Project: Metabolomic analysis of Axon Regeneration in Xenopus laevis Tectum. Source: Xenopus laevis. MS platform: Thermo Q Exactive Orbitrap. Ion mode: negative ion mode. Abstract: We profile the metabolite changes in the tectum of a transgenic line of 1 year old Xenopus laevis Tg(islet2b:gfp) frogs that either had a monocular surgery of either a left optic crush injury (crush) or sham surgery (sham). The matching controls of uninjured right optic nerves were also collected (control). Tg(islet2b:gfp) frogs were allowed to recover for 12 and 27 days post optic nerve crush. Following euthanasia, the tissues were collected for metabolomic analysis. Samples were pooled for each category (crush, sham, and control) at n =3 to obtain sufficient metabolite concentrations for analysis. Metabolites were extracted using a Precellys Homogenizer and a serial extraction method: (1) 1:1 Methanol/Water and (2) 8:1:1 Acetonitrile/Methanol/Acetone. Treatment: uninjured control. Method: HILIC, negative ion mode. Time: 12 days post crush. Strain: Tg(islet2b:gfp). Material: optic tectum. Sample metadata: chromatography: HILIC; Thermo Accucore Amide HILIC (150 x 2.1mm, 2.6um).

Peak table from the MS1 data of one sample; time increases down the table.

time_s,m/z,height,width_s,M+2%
136,186.8971,1.1e4,7,-
136,121.9430,9.0e3,7,-
136,255.8223,8.9e3,7,-
136,146.9378,8.6e3,4,-
138,80.9736,1.6e5,4,-
139,178.8798,1.2e5,8,-
139,157.8703,1.1e5,17,-
139,164.8354,7.9e4,5,-
139,82.9707,6.0e4,21,-
139,198.8080,4.4e4,5,-
139,68.9944,3.9e4,9,-
139,196.8109,3.7e4,18,-
139,194.9881,3.7e4,23,-
139,307.9609,3.7e4,4,-
139,109.9985,3.4e4,3,-
139,186.0014,3.1e4,7,-
139,135.0038,3.0e4,4,-
139,119.9459,2.9e4,7,-
139,137.9935,2.0e4,7,-
139,188.8609,1.6e4,7,-
139,112.9824,1.4e4,5,-
139,309.9585,1.3e4,4,-
139,197.8893,1.2e4,8,-
139,118.0135,1.1e4,4,-
139,141.0197,1.1e4,4,-
139,121.0033,1.0e4,4,-
139,104.9527,9.7e3,6,-
139,118.9914,9.6e3,14,-
139,121.9120,8.3e3,13,-
139,387.0783,8.1e3,4,-
140,136.8622,1.9e5,7,-
140,158.8699,9.9e3,20,-
141,134.8651,1.5e5,9,-
142,148.9516,1.9e4,8,-
143,129.9748,5.3e4,3,-
143,191.8546,4.8e4,13,-
143,198.8080,3.7e4,4,-
143,185.8651,2.8e4,8,-
143,159.8779,1.6e4,3,-
143,143.8642,9.8e3,5,-
143,121.9430,9.5e3,4,-
143,166.8324,8.1e3,9,-
144,162.8383,2.3e5,9,-
144,123.9010,1.3e5,18,-
144,216.8768,9.9e4,8,-
144,159.8686,9.7e4,9,-
144,138.8592,8.4e4,5,-
144,125.8991,5.6e4,6,-
144,186.1031,5.5e4,6,-
144,190.9280,5.2e4,3,-
144,248.8025,3.2e4,32,-
144,224.8034,3.2e4,8,-
144,173.0844,2.8e4,9,-
144,144.9909,2.5e4,14,-
144,137.9935,2.0e4,10,-
144,236.0808,1.8e4,4,-
144,408.1795,1.8e4,4,-
144,141.8672,1.7e4,4,-
144,172.0912,1.7e4,8,-
144,229.7909,1.3e4,28,-
144,245.8949,1.1e4,12,-
144,190.8580,9.6e3,5,-
144,250.8004,8.9e3,4,-
144,257.8194,8.6e3,4,-
147,107.9927,1.6e5,6,-
147,92.0058,7.2e4,9,-
147,91.0025,5.4e4,9,-
147,82.9529,3.0e4,16,-
148,244.8068,1.0e5,28,-
148,190.9279,6.5e4,4,-
148,198.8080,3.8e4,16,-
148,197.9627,1.4e4,8,-
148,85.9983,1.0e4,8,-
149,218.0932,2.3e5,8,-
149,241.8989,1.5e5,4,24
149,246.8051,9.4e4,28,-
149,146.9651,7.4e4,9,-
149,137.0082,6.5e4,4,-
149,129.9748,6.2e4,6,-
149,138.8592,6.1e4,4,-
149,312.7315,5.2e4,22,76
149,224.8267,4.7e4,22,-
149,180.9724,4.5e4,3,-
149,186.0014,4.0e4,12,-
149,310.7335,3.4e4,21,-
149,128.9586,2.9e4,8,-
149,212.8843,2.5e4,4,-
149,119.9459,2.4e4,5,-
149,207.9183,2.2e4,6,-
149,248.9606,1.7e4,8,-
149,186.8971,1.6e4,5,-
149,226.8238,1.6e4,23,-
149,189.9310,1.6e4,7,-
149,146.9377,1.5e4,6,-
149,197.8893,1.4e4,7,-
149,316.7267,1.3e4,22,36
149,258.9161,1.3e4,8,-
149,224.9086,1.2e4,6,-
149,267.7483,1.2e4,22,-
149,196.9466,1.0e4,8,-
